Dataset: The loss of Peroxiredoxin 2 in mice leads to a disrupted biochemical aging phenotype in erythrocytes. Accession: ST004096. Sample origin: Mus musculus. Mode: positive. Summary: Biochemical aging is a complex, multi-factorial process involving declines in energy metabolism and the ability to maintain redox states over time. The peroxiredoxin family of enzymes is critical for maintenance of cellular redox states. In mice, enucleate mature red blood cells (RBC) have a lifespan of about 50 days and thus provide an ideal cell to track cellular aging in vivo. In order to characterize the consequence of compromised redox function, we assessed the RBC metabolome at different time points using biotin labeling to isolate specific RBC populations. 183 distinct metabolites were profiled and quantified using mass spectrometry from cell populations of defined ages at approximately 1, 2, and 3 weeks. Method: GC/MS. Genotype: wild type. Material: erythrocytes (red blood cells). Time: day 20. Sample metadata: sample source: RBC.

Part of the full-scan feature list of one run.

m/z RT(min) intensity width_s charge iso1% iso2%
206.5 15.51 4.9e5 2 - - -
72.6 15.58 5.2e5 2 - - -
206.6 15.59 8.7e5 1 - - -
72.4 15.72 3.5e5 1 - - -
206.5 15.81 3.3e5 2 - - -
280.6 15.95 3.6e5 1 - - -
206.3 16.03 4.0e5 6 - - -
206.1 16.28 3.2e5 13 - - -
311.3 16.39 8.3e5 1 1 28 9
206.2 16.52 3.9e5 2 - - -
206.4 16.60 4.9e5 3 - - -
206.5 16.74 5.1e5 2 - - -
206.3 16.78 3.6e5 5 - - -
147.2 16.83 3.7e5 3 - - -
206.4 16.98 5.1e5 3 - - -
206.1 17.09 3.1e5 2 - - -
206.4 17.12 3.0e5 3 - - -
72.5 17.35 3.9e5 1 - - -
206.2 17.46 3.4e5 7 - - -
206.4 17.88 4.7e5 3 - - -
